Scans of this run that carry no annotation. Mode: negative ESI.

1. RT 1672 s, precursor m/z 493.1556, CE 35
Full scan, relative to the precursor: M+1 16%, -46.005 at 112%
Large [above 25% of base peak]: [475.2879 / 397.1695 / 457.2108 / 371.1182]
Small [below 25%]: [413.0209 / 345.1715 / 447.0219 / 331.0563 / 257.1194 / 403.2959 / 302.9107 / 315.9357 / 275.2215 / 359.1191 / 395.3037 / 243.1852 / 385.1947 / 474.3635 / 427.5132 / 317.2209 / 283.0214 / 407.0647]

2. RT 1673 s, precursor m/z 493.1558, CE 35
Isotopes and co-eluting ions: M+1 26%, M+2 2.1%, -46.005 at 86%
Large [above 25% of base peak]: [475.3907 / 397.2558]
Small [below 25%]: [457.1203 / 256.9559 / 413.4160 / 464.9401 / 447.1907 / 474.2242 / 407.0168 / 275.1472 / 449.2515 / 361.1982 / 291.1109 / 427.4028 / 367.0282 / 329.2270 / 331.1497 / 409.2625 / 473.2391 / 377.0439 / 316.2181 / 161.0669]

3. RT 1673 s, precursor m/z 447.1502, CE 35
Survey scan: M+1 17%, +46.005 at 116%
Large [above 25% of base peak]: [429.1624 / 293.1468]
Small [below 25%]: [353.2706 / 233.1367]

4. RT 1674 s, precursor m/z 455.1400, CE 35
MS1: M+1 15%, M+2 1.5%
Large [above 25% of base peak]: [411.1283 / 385.2728 / 439.2794]
Small [below 25%]: [395.3623 / 381.3230 / 421.4398 / 317.1116 / 339.2779 / 369.1788 / 215.0924 / 399.2036 / 232.9368 / 393.0525 / 335.1757 / 357.1672 / 325.0860 / 377.3317 / 273.0150 / 142.8427 / 171.1766 / 376.6513 / 412.7165]

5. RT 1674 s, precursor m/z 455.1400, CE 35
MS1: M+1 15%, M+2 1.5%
Large [above 25% of base peak]: [438.3698 / 395.2307 / 410.3743 / 340.3408 / 380.1997 / 437.2148 / 411.9526 / 279.2062 / 294.2259 / 368.0871 / 339.3065 / 353.2184 / 292.8667]
Small [below 25%]: [366.4412 / 156.9032 / 351.2901 / 179.1952 / 280.3138 / 396.1985 / 144.9803 / 379.1422 / 376.0793]

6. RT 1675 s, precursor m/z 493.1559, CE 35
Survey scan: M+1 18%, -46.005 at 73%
Large [above 25% of base peak]: [475.1585 / 397.2576]
Small [below 25%]: [446.7740 / 385.1543 / 449.2804 / 457.2453 / 363.2741 / 290.9926 / 331.0500 / 271.0239 / 275.2872 / 463.3340 / 395.3006 / 409.2854 / 238.2646 / 191.0491 / 413.3389 / 432.8223 / 321.3767 / 329.8409 / 257.1718 / 472.8163]

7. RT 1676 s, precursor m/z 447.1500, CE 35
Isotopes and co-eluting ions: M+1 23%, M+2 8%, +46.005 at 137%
Large [above 25% of base peak]: [429.1905 / 293.0808]
Small [below 25%]: [353.2440 / 233.0215]

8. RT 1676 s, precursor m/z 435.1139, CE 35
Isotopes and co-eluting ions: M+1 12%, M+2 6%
Large [above 25% of base peak]: [417.2556 / 259.1515 / 375.2516 / 160.9401 / 373.1800 / 175.0493]
Small [below 25%]: [309.1656 / 398.9815 / 363.0343 / 397.2336 / 159.0732 / 347.2065 / 200.9322 / 416.4387 / 391.3132 / 299.0377 / 193.0606 / 389.0390 / 157.1050 / 319.0928 / 342.0312 / 351.1916]

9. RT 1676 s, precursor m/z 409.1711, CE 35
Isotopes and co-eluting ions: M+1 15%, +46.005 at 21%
Large [above 25% of base peak]: [363.2490 / 391.1083 / 361.1613 / 165.0988]
Small [below 25%]: [319.2861 / 279.1212 / 365.1215 / 377.1048 / 195.0398 / 321.0425 / 131.0135 / 157.0161 / 179.0825 / 152.9072 / 254.9937 / 375.2901 / 159.0346 / 351.4264 / 293.3174 / 125.0489 / 128.9694 / 142.8659]

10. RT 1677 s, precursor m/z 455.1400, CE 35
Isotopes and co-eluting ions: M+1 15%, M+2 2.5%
Large [above 25% of base peak]: [411.2330 / 385.2298 / 439.2669]
Small [below 25%]: [413.1079 / 317.1515 / 293.0686 / 273.1945 / 295.1977 / 337.0099 / 407.2225 / 397.2657 / 279.1746 / 339.2546 / 326.9295 / 438.2658 / 205.2148 / 305.2120 / 290.9731 / 366.9157 / 427.2765 / 321.2505 / 237.2186]

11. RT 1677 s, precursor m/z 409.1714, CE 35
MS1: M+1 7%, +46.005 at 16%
Large [above 25% of base peak]: [363.2220 / 361.2437]
Small [below 25%]: [179.0309 / 391.2734 / 165.0996 / 377.3116 / 212.8875 / 195.1307 / 351.3700 / 142.9226 / 153.0046 / 215.2017 / 381.0005 / 247.1096 / 319.3494 / 379.2839 / 323.3492 / 287.2992 / 365.1987]

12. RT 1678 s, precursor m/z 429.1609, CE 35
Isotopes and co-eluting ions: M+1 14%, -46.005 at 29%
Large [above 25% of base peak]: [313.3110 / 293.2657 / 393.3014]
Small [below 25%]: [411.1333 / 387.3949 / 330.9512 / 333.2168 / 323.1412 / 242.1762 / 196.8467 / 351.0687 / 296.7917 / 383.1302 / 146.9637 / 336.0465 / 253.1574 / 239.0787 / 385.2191 / 371.9649]

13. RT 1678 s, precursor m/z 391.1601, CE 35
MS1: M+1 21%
Large [above 25% of base peak]: [353.2688 / 345.1821]
Small [below 25%]: [303.1877 / 355.2367 / 229.0798 / 360.9516 / 148.9359 / 243.1833 / 354.2672 / 261.1895]

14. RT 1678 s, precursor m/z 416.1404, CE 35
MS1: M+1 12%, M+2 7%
Large [above 25% of base peak]: [293.1574 / 123.0411]
Small [below 25%]: [399.3746 / 287.3544 / 230.1635 / 277.1885 / 372.2434 / 374.4080 / 285.2729 / 398.6859 / 233.2890 / 160.9233 / 167.9914 / 325.1432 / 219.0777 / 189.1873 / 300.9772 / 286.0471 / 381.4161 / 313.0836]

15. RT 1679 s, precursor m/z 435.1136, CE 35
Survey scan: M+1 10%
Large [above 25% of base peak]: [417.2510 / 375.0817 / 259.1768 / 161.0123]
Small [below 25%]: [391.2663 / 373.1749 / 157.0208 / 175.0519 / 390.6515 / 347.0175 / 399.2479 / 337.0427 / 283.2335 / 317.0603 / 163.1777 / 388.7037 / 329.1428 / 298.8104 / 128.9897 / 138.8865 / 378.2697 / 312.0053]

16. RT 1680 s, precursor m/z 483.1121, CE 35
Large [above 25% of base peak]: [437.0580 / 465.1508 / 399.0931 / 447.1807]
Small [below 25%]: [353.3531 / 439.2141 / 259.1566 / 464.2102 / 395.0190 / 303.0031 / 319.3302 / 339.2859 / 170.9064 / 178.8735 / 393.1625 / 365.2526 / 351.1620 / 310.1838 / 284.9728 / 321.3099 / 358.3269 / 255.1482]

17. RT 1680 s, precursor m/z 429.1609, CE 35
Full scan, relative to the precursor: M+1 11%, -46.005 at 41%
Large [above 25% of base peak]: [383.2990]
Small [below 25%]: [353.3615 / 385.2138 / 153.0533 / 293.2300 / 267.0989 / 313.3400 / 332.0851 / 249.1725 / 411.3624 / 232.9972 / 225.2355 / 312.6951]

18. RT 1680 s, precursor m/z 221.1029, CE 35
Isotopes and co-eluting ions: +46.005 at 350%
Large [above 25% of base peak]: [160.9401]
Small [below 25%]: [100.9100 / 112.8792 / 159.0127 / 142.9053 / 70.9848 / 125.0399 / 72.9267 / 98.8636 / 84.9996 / 96.9875 / 129.0014]

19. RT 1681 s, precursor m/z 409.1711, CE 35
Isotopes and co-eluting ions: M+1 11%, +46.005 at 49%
Large [above 25% of base peak]: [363.2692]
Small [below 25%]: [391.2792 / 165.0809 / 179.1008 / 377.2887 / 361.1658 / 285.1648]

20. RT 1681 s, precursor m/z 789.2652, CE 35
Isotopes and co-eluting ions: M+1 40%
Large [above 25% of base peak]: [658.2579 / 435.2102 / 628.4386 / 567.5097 / 701.2502 / 667.1920 / 753.3634]
Small [below 25%]: [285.0814 / 627.1611 / 767.3732 / 761.4564 / 443.0679 / 555.4464 / 436.4752 / 347.1560 / 771.6691 / 526.3350 / 446.9194 / 675.1009 / 335.3837 / 240.7727 / 553.3569]

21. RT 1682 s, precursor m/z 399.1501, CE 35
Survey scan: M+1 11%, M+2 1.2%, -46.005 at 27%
Large [above 25% of base peak]: [353.1852]

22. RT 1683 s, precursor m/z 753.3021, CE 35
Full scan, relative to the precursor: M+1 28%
Large [above 25% of base peak]: [733.4559]
Small [below 25%]: [397.9566 / 663.0213 / 501.3875 / 466.3253 / 619.3785 / 621.2589 / 581.0026 / 405.9748 / 569.3460 / 427.3615 / 399.2241 / 695.4296 / 623.4605 / 622.0539 / 691.4045 / 617.2134 / 735.0002 / 735.8055 / 531.5086 / 708.2771 / 603.4650]

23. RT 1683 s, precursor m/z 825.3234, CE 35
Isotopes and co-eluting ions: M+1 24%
Large [above 25% of base peak]: [807.4531 / 471.2726 / 806.5316]
Small [below 25%]: [532.2675 / 271.1858 / 470.2167 / 808.2276 / 409.3508 / 405.9904 / 789.1103 / 780.4960 / 645.1638 / 798.2872 / 585.2241 / 596.5258 / 348.2134 / 805.2285 / 709.4559 / 660.1061 / 781.1526 / 619.6271 / 473.1462]

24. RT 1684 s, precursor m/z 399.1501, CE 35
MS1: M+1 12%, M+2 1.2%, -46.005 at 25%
Large [above 25% of base peak]: [353.2276]

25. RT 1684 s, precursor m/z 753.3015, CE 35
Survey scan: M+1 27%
Large [above 25% of base peak]: [733.2618]
Small [below 25%]: [539.1509 / 621.5099 / 734.4318 / 709.0435 / 467.2145 / 399.4810 / 531.3359 / 691.3453 / 397.2382 / 591.1603 / 587.8987 / 544.3840 / 735.5151 / 478.2183 / 707.5540 / 455.2059 / 269.3147 / 622.3151 / 408.3412]

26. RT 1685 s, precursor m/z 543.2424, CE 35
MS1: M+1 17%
Large [above 25% of base peak]: [501.2937 / 483.2598]
Small [below 25%]: [525.1670 / 189.0399 / 497.1539 / 507.2238 / 499.4901 / 465.4115 / 413.2863 / 427.1227 / 321.2827 / 453.2695 / 291.2538 / 411.2191 / 376.8462 / 293.2574 / 468.7477 / 353.3492 / 458.9001]

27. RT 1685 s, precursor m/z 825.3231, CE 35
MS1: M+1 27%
Large [above 25% of base peak]: [806.7749 / 781.4169 / 471.1407 / 676.5456]
Small [below 25%]: [307.0082 / 796.4598 / 807.4341 / 336.8508 / 762.9161 / 733.1490 / 399.2851 / 480.2754 / 780.4293 / 539.2536 / 593.7355 / 547.8929 / 619.2719 / 693.3930 / 571.1827 / 513.5685 / 704.5121 / 788.5074]

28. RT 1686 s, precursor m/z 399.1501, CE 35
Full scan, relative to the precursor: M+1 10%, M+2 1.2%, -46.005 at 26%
Large [above 25% of base peak]: [353.1989]

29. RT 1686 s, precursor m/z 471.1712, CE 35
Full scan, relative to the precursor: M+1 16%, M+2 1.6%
Large [above 25% of base peak]: [353.2072]

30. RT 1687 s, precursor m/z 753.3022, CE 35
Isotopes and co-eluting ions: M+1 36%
Large [above 25% of base peak]: [733.4365]
Small [below 25%]: [398.2954 / 735.3403 / 466.8407 / 399.3000 / 530.5817 / 561.2186 / 671.2347 / 649.5164 / 722.7552 / 435.2351 / 489.8780 / 461.1966 / 575.7396]

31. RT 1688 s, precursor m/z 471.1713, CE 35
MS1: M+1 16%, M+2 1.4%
Large [above 25% of base peak]: [353.1981]

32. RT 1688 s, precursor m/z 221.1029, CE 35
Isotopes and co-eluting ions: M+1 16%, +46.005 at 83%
Large [above 25% of base peak]: [161.0241 / 100.9747]
Small [below 25%]: [159.0113 / 113.0414 / 143.0189 / 70.9741 / 84.9714 / 129.0360 / 72.9780 / 96.9746 / 98.9523]

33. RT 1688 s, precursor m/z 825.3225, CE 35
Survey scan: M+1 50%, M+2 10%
Large [above 25% of base peak]: [807.5987 / 806.2701 / 693.3126 / 679.1172 / 516.2988 / 710.5224 / 528.1695 / 780.0699 / 413.3677 / 599.1591 / 275.1949 / 731.4082 / 611.5308]
Small [below 25%]: [691.8279 / 781.5309 / 654.1466 / 763.5827 / 407.3000 / 470.2644 / 643.4062 / 471.3676 / 709.5588]

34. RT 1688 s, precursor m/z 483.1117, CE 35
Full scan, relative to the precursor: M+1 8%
Large [above 25% of base peak]: [437.0890 / 351.3054 / 321.2237 / 399.1469 / 439.2572 / 465.1955]
Small [below 25%]: [397.4305 / 353.2840 / 310.9404 / 464.1244 / 247.0288 / 226.7590 / 339.2231 / 435.3939 / 405.3996 / 396.4701 / 241.2373 / 387.1564 / 420.9850 / 367.2671 / 349.2832 / 233.2231]

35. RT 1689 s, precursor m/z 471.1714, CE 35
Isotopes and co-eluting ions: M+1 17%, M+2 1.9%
Large [above 25% of base peak]: [353.2922]

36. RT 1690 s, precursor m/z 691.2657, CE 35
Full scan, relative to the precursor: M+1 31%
Large [above 25% of base peak]: [292.9582 / 353.2344 / 367.4545 / 337.2042 / 529.1521 / 569.2681]
Small [below 25%]: [617.2890 / 233.1205 / 587.3650 / 336.2747 / 601.4459 / 350.3318 / 453.4566 / 659.3776 / 647.2231 / 539.4616 / 673.0176 / 541.5024 / 573.4057 / 533.1553 / 527.0825 / 629.3687]

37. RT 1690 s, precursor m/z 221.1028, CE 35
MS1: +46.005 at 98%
Large [above 25% of base peak]: [160.9943 / 100.9607]
Small [below 25%]: [113.0075 / 158.9812 / 143.0045 / 70.9447 / 84.8655 / 97.0060 / 124.9904 / 72.9428 / 99.0170 / 128.9974]

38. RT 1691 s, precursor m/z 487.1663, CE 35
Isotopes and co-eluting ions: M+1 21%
Large [above 25% of base peak]: [441.3095 / 469.1759]
Small [below 25%]: [443.2606 / 397.3227 / 267.2088 / 355.3228 / 467.2308 / 310.9243 / 399.0643 / 325.3182 / 468.3480 / 211.2529 / 353.1702 / 432.9520 / 297.1177 / 401.2653 / 425.1371 / 321.1668 / 395.2884 / 162.8963 / 365.2111 / 354.2191]

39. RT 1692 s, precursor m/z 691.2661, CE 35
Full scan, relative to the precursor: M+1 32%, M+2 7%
Large [above 25% of base peak]: [293.0891 / 353.2205 / 336.3610 / 673.3897 / 337.0598 / 605.1912 / 557.6880 / 244.9662 / 569.2624]
Small [below 25%]: [631.3532 / 335.2602 / 233.0213 / 305.1418 / 543.1786 / 601.4599 / 606.8644 / 514.5753 / 503.3739 / 629.2916 / 546.3868 / 255.1768 / 426.9971]

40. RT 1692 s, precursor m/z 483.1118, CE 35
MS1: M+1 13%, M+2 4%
Large [above 25% of base peak]: [437.2137 / 399.0114 / 353.3511 / 438.8554]
Small [below 25%]: [465.1411 / 351.1631 / 321.2758 / 363.2469 / 371.1888 / 275.1618 / 367.0838 / 349.2090 / 311.1613 / 361.4465 / 397.1549 / 395.2732 / 403.2789 / 293.3197 / 158.9654 / 421.3426 / 376.9859 / 414.9630]

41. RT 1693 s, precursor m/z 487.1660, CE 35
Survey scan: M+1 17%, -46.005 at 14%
Large [above 25% of base peak]: [441.2853 / 469.3254 / 443.3296]
Small [below 25%]: [267.1500 / 261.1848 / 468.2786 / 355.1195 / 467.0286 / 341.1986 / 397.1819 / 397.8295 / 425.3557 / 435.2469 / 297.2644 / 449.3496 / 336.8104 / 457.2866 / 325.3069 / 409.1170 / 380.9923 / 349.2734 / 415.8461]

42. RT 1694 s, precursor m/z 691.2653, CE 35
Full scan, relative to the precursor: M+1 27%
Large [above 25% of base peak]: [673.5893 / 336.9375 / 293.0708 / 353.0921 / 682.1683 / 525.3314 / 604.5923]
Small [below 25%]: [497.2117 / 645.2409 / 596.9223 / 647.4966 / 545.1521 / 526.9587 / 574.5355 / 335.9922 / 427.3182 / 350.2913 / 557.4401 / 544.0363 / 385.2466 / 601.1569 / 420.2434]

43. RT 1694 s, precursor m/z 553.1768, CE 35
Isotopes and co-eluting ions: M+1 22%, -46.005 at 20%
Large [above 25% of base peak]: [535.2825 / 507.1870 / 509.3436 / 515.3992 / 474.1629]
Small [below 25%]: [395.0445 / 491.1772 / 538.8620 / 517.1935 / 379.2370 / 391.2631 / 454.9673 / 381.1685 / 461.0541 / 370.9694 / 536.2184 / 180.8486 / 457.5401 / 337.1819 / 533.4473 / 309.3763 / 199.0609]

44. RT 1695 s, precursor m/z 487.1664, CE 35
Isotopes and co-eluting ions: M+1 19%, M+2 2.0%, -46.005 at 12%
Large [above 25% of base peak]: [441.2009 / 469.2842]
Small [below 25%]: [443.1345 / 249.1234 / 353.3113 / 274.9638 / 355.1116 / 267.2635 / 397.4198 / 356.1467 / 467.3657 / 277.0893 / 379.3520 / 399.0324 / 238.1900 / 400.8977 / 299.0898 / 367.3207]

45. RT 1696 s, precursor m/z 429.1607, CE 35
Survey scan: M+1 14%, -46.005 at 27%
Large [above 25% of base peak]: [330.8245 / 225.1014 / 267.1345 / 383.0924 / 393.0974 / 193.2088 / 341.1159 / 333.3827 / 184.9529 / 345.2243 / 353.2839]
Small [below 25%]: [367.3063 / 410.9610 / 297.1828 / 365.2595 / 293.0305 / 383.9824 / 311.0120 / 387.4548]

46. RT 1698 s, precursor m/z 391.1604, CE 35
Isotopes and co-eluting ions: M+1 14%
Large [above 25% of base peak]: [345.1979]
Small [below 25%]: [353.2553 / 161.0408 / 355.3114]

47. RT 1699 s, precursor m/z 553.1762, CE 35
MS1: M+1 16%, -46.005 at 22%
Large [above 25% of base peak]: [535.2357 / 515.3948 / 507.2348 / 421.1198 / 461.2802 / 509.1023 / 469.3897 / 437.3093 / 390.7916 / 394.8027 / 467.0026 / 495.3934 / 303.1309 / 517.4926]
Small [below 25%]: [283.2672 / 326.9017 / 411.3244 / 481.2126 / 217.1097 / 452.8411 / 489.2700 / 199.0554]

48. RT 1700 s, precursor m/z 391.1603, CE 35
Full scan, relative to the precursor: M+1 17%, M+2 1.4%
Large [above 25% of base peak]: [345.1152]
Small [below 25%]: [353.2102 / 161.1074]

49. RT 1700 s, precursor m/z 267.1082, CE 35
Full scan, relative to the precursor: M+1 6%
Large [above 25% of base peak]: [221.1141 / 223.0809]
Small [below 25%]: [178.9031 / 249.1163 / 207.2620 / 195.0441 / 238.8935 / 237.0862 / 203.2361 / 181.1170 / 248.0062 / 146.9677 / 192.8324]

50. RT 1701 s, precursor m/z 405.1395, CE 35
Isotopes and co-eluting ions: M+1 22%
Large [above 25% of base peak]: [359.2119]
Small [below 25%]: [345.1635 / 387.2316 / 179.0597 / 197.2161 / 220.7743 / 243.2273]

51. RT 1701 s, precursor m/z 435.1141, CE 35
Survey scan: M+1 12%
Large [above 25% of base peak]: [417.1936 / 375.1722 / 259.1273 / 174.9824]
Small [below 25%]: [160.9736 / 373.2258 / 389.1832 / 347.3586 / 363.3335 / 301.1719 / 317.1632 / 397.2118 / 157.0458 / 287.2771 / 173.0292 / 302.2318 / 255.0493 / 388.2605 / 285.1667 / 329.2127 / 391.4183 / 192.8878]

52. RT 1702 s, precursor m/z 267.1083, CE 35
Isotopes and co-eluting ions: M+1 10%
Large [above 25% of base peak]: [221.1211 / 222.9700 / 249.1292 / 120.8590 / 207.0632]
Small [below 25%]: [237.0111 / 179.1008 / 174.9012 / 211.1597 / 184.9968 / 130.9902 / 137.1412 / 199.1833 / 140.8778 / 118.9515 / 253.1129 / 238.1638 / 195.0720 / 205.0378 / 239.0019 / 161.0271 / 86.8878]

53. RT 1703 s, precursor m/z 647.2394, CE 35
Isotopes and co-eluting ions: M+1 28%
Large [above 25% of base peak]: [353.2587 / 629.2663]
Small [below 25%]: [249.0835 / 207.1073 / 561.5762 / 603.1839 / 221.1806 / 585.2425 / 600.3078 / 514.2691 / 530.4280 / 628.0366 / 595.3168 / 355.2065 / 263.1533 / 373.2892 / 600.9451 / 485.4266 / 517.1407 / 376.7430 / 301.0859 / 559.3875]

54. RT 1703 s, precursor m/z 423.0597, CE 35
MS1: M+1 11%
Large [above 25% of base peak]: [261.0496 / 198.9775 / 214.9713]
Small [below 25%]: [242.9091 / 343.1491 / 379.1886 / 181.1145 / 405.2605 / 309.1909 / 163.0596 / 118.9550]

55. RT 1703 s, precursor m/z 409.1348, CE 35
Large [above 25% of base peak]: [363.2090]
Small [below 25%]: [391.2804 / 241.0600 / 349.1898 / 233.1161 / 347.2570 / 174.9053 / 160.9114 / 279.2610 / 365.3797 / 157.0771 / 373.2797]

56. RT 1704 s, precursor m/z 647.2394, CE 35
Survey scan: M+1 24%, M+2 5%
Large [above 25% of base peak]: [353.3387 / 292.7449 / 629.3667]
Small [below 25%]: [249.0057 / 603.2821 / 628.5473 / 616.3923 / 605.5640 / 417.3551 / 438.1577 / 613.2820 / 513.3132 / 481.4407 / 299.3099 / 435.4282 / 401.6691 / 344.8482 / 600.8712 / 471.4648 / 538.4815 / 528.8885 / 341.0111]

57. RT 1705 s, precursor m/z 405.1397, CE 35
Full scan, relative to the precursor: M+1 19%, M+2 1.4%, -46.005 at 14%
Large [above 25% of base peak]: [359.2095]
Small [below 25%]: [345.2551 / 243.1345 / 196.9596 / 178.9969]

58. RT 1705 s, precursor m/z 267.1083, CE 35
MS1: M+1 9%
Large [above 25% of base peak]: [223.0118 / 221.0897 / 120.9757 / 178.9050 / 248.9138]
Small [below 25%]: [136.8345 / 195.2245 / 163.1724 / 206.9749 / 117.1486 / 225.2010 / 239.0066 / 125.0276 / 164.9530 / 205.2041 / 143.1009 / 186.9376 / 146.9304 / 160.8640 / 86.9947]

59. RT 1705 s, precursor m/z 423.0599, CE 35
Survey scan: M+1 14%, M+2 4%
Large [above 25% of base peak]: [261.0540 / 198.9679 / 215.0207]
Small [below 25%]: [242.8781 / 343.2498 / 308.8552 / 181.0027 / 379.1183 / 163.0475]

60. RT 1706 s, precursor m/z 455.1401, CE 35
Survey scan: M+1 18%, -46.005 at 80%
Large [above 25% of base peak]: [437.2452 / 279.2178 / 395.2694 / 411.0706 / 409.2052 / 161.0726 / 408.4359]
Small [below 25%]: [293.1721 / 174.9347 / 369.2113 / 419.3119 / 157.0785 / 337.2739 / 375.4028 / 366.1337 / 275.2132 / 339.2618 / 394.3001 / 333.2527 / 367.2940 / 363.2363 / 391.1474]

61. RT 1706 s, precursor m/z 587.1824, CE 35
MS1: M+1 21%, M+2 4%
Large [above 25% of base peak]: [543.1957]
Small [below 25%]: [541.2563 / 483.4178 / 292.7168 / 569.3441 / 501.1779 / 471.0191 / 527.4661 / 249.0609 / 485.2673 / 533.0551 / 375.2805 / 353.2059 / 453.4672 / 551.4934]

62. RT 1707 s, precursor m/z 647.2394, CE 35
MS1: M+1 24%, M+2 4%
Large [above 25% of base peak]: [353.3427 / 629.4761 / 248.9444 / 628.8283 / 292.7389]
Small [below 25%]: [561.2198 / 513.1311 / 603.3952 / 481.4550 / 485.0708 / 439.0461 / 443.3462 / 351.4154 / 331.3273 / 509.3885 / 466.3704 / 605.7939 / 585.2472 / 415.4324 / 435.2563 / 333.1522 / 401.2697]

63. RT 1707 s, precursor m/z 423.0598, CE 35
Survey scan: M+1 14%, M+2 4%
Large [above 25% of base peak]: [261.0284 / 198.9814 / 215.0536]
Small [below 25%]: [242.9040 / 343.2295 / 181.0812 / 379.1999 / 309.2068 / 118.9692]

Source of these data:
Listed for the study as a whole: Petroselinum crispum, blank sample
Mass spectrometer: LTQ-FT (Thermo Fisher Scientific)
Sample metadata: organism: Petroselinum crispum; cultivar: Paramount; tissue: shoot; treatment: cultivation shelf grown, 15N labeled
Study: LC-MS analysis of parsley
